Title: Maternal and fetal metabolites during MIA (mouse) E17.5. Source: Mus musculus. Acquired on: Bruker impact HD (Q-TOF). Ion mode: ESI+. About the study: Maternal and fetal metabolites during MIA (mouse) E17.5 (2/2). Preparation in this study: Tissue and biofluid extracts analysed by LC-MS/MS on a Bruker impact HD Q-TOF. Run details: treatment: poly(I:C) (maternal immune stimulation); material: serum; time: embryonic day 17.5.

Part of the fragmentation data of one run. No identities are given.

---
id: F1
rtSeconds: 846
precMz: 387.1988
masses: [387.2018,385.3085,385.2556,385.2027,341.1949,329.1463,216.9247,184.8961,181.9531,80.9496]
heights: [100,8,46,7,14,6,9,6,6,10]

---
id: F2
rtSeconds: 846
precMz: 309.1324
masses: [309.1304,287.0006,280.7126,251.1325,174.9421,163.0618,161.0184,140.9076,90.9765,82.9486]
heights: [100,9,11,8,12,9,8,9,16,15]

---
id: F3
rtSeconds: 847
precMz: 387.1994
masses: [387.1978,385.2623,345.0025,341.1988,323.0063,216.9217,135.0005,96.9245,82.9449,80.9488]
heights: [100,44,8,9,8,18,7,8,12,19]

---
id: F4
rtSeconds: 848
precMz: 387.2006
masses: [387.2033,385.2957,385.2605,385.2162,330.9240,218.9230,216.9207,184.8881,90.9783,80.9450]
heights: [100,11,52,10,4,7,9,4,10,6]

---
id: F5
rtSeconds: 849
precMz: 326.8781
masses: [325.2783,325.1533,305.9661,279.9088,261.8903,206.8871,198.8639,158.9644,90.9765,80.9472]
heights: [19,40,25,28,20,17,19,78,100,37]

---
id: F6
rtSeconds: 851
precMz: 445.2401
masses: [445.2414,443.3420,443.2938,402.9812,399.2448,375.2029,297.1232,268.9894,216.9147,80.9480]
heights: [100,11,13,6,7,6,7,5,5,11]

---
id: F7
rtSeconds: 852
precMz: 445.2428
masses: [445.2411,443.3286,400.2477,399.2547,399.2372,226.9506,218.9187,208.8957,162.9957,82.9443]
heights: [100,11,9,9,9,11,9,10,10,11]

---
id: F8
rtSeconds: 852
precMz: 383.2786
masses: [383.2780,381.3437,366.7192,218.9239,216.9247,184.8896,156.9964,90.9736,87.0402,80.9486]
heights: [100,10,8,7,25,8,10,7,6,7]

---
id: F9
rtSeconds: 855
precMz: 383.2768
masses: [383.2745,381.2556,321.1948,250.9213,246.9996,216.9188,176.0284,158.9567,145.0892,80.9493]
heights: [100,13,11,11,12,22,10,11,10,16]

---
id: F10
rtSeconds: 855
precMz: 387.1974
masses: [387.2019,385.2527,342.1991,270.9774,216.9217,206.8906,186.0150,148.9364,90.9781,80.9481]
heights: [100,46,5,5,13,6,5,5,10,16]

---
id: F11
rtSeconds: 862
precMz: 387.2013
masses: [387.1992,385.2598,382.2704,343.1630,342.1940,341.1920,284.8222,249.1055,216.9236,90.9753]
heights: [100,33,5,5,10,12,4,5,12,4]

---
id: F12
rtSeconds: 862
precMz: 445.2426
masses: [445.2391,443.2997,399.2395,353.2204,310.8088,240.8932,226.9542,218.9164,216.9236,82.9453]
heights: [100,25,13,10,9,6,9,24,31,21]

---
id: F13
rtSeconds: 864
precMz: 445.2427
masses: [445.2410,442.3048,399.2542,283.1532,258.9002,216.9178,208.9036,158.9630,90.9775,80.9479]
heights: [100,7,6,7,6,9,6,11,8,9]

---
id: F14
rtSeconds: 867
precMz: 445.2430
masses: [445.2419,443.3292,443.2935,399.2365,341.2093,306.8959,206.8989,193.0853,148.9318,82.9421]
heights: [100,11,8,11,7,7,17,6,6,9]

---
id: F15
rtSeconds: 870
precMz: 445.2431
masses: [445.2415,443.3000,385.3175,382.8679,341.1947,243.0188,216.9234,90.9777,82.9476,80.9497]
heights: [100,21,5,5,5,5,14,7,5,6]

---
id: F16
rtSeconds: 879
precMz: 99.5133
masses: [98.0030,97.0105,88.0051,78.9997]
heights: [12,100,11,17]

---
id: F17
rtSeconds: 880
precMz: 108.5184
masses: [106.0147,98.0124,97.0110,96.0042,95.0140,88.0051,87.9860,87.0047,85.0113,77.9980]
heights: [30,100,20,8,12,23,12,44,12,8]

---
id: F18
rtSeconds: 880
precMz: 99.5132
masses: [98.0078,97.0098,89.0054,88.0053,87.0040,74.9388]
heights: [15,100,7,29,17,6]

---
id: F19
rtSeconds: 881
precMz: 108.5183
masses: [106.0158,105.0172,98.0142,97.0118,96.0103,88.0035,87.0048,86.0065,84.0022,77.9997]
heights: [10,12,100,12,66,16,81,10,7,9]

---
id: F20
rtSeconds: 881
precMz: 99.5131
masses: [98.0073,97.0108,96.0106,88.0057,87.0026]
heights: [27,100,11,33,13]

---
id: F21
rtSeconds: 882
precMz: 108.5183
masses: [105.0140,98.0134,96.0105,95.0146,88.0043,87.0050,86.0083]
heights: [8,26,38,10,7,100,8]

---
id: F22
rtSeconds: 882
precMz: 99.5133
masses: [97.0107,96.0097,90.9500,89.0051,88.0254,88.0045,87.0046,86.8847,78.9998,77.9991]
heights: [100,57,9,6,12,28,72,6,19,7]

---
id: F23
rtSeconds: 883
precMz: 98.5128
masses: [97.0107,96.0103,91.0083,90.9494,89.0009,88.0058,87.0281,87.0053,86.0056,78.9817]
heights: [27,80,6,8,6,28,4,100,18,6]

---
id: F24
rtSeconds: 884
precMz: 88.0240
masses: [88.0241,86.0088,77.9981]
heights: [49,100,42]

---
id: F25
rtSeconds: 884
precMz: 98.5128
masses: [97.0105,96.9619,96.0102,94.9863,88.0063,87.0047,86.0083]
heights: [10,4,74,5,4,100,13]

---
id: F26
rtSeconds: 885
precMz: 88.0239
masses: [86.0066,77.9989,77.0019]
heights: [100,15,18]

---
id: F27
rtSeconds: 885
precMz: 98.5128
masses: [97.0110,96.0107,90.9481,89.0081,88.9398,88.0037,87.0054,74.9284]
heights: [13,100,8,5,6,9,82,5]

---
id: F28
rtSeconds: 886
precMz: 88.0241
masses: [85.0104,78.0017]
heights: [44,100]

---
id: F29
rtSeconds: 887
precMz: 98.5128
masses: [97.0107,96.0106,95.0119,90.9480,88.0230,88.0061,87.0050,77.9985]
heights: [15,64,22,5,13,19,100,6]

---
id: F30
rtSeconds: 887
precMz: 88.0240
masses: [86.0080,79.5184,78.0011,77.5030]
heights: [100,17,67,23]

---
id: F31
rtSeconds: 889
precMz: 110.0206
masses: [110.0208,99.9494,99.0141,98.0151,96.0099,87.0049,86.0074,78.0011]
heights: [10,8,28,12,62,100,4,8]

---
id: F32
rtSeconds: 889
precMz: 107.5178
masses: [105.0099,98.0177,96.0126,95.0315,95.0125,93.0216,90.8996,87.0056,86.0067]
heights: [18,18,7,22,100,23,19,58,62]

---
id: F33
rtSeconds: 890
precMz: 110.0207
masses: [110.0197,105.0161,99.9495,99.0144,98.0141,97.0107,96.0101,87.0049,86.0047,77.9999]
heights: [8,7,6,29,12,8,78,100,5,7]

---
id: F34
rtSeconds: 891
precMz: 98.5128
masses: [96.0100,87.0050]
heights: [100,71]

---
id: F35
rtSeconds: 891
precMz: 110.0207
masses: [110.0217,105.0154,99.0142,98.0147,96.0101,87.0048,77.9990]
heights: [9,6,26,14,72,100,8]

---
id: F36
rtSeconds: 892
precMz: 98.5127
masses: [97.0109,96.0103,95.0113,90.9472,90.0088,87.0045,86.0086,77.9992]
heights: [9,85,8,12,5,100,7,6]

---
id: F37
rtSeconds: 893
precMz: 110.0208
masses: [110.0210,105.0149,99.0140,98.0147,96.0098,95.0127,87.0048,86.0079,78.0002]
heights: [8,7,29,12,66,5,100,5,10]

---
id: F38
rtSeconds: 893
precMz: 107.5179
masses: [104.0174,97.9522,96.0108,95.0133,93.0194,90.9509,87.0046,86.1108,86.0058,78.0041]
heights: [9,10,64,12,10,5,50,5,100,13]

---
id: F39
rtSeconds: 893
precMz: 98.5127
masses: [96.0097,95.0127,90.9471,87.0050,86.0075,77.9990]
heights: [78,5,6,100,6,6]

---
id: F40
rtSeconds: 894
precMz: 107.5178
masses: [105.0138,98.0150,97.0128,96.0112,95.0104,90.9027,87.0054,86.0070]
heights: [8,7,12,35,29,8,28,100]

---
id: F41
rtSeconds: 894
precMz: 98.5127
masses: [96.0098,95.0146,90.9474,87.0051,86.0073]
heights: [100,6,8,85,8]

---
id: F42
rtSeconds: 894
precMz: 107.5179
masses: [104.0172,98.0129,97.9529,96.0088,95.0124,88.9304,87.0037,86.0910,86.0076,85.9478]
heights: [7,33,7,20,84,9,59,6,100,9]

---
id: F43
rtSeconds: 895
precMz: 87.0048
masses: [87.0617,87.0050,86.0067]
heights: [5,66,100]

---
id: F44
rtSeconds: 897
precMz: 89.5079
masses: [87.0048,86.0067,78.0004]
heights: [100,6,4]

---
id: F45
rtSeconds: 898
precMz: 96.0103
masses: [96.0102,87.0050,86.0080]
heights: [43,100,7]

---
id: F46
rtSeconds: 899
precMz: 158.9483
masses: [146.9632,141.9578,136.9514,135.9481,128.9513,115.9761,114.9741,113.9665,97.9718,90.9479]
heights: [72,23,25,54,44,27,29,100,94,47]

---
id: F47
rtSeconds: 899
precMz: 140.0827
masses: [136.9537,131.9738,126.9707,118.9423,113.9650,99.9486,98.9722,97.9694,96.9723,90.9488]
heights: [18,63,14,17,100,24,9,55,14,13]
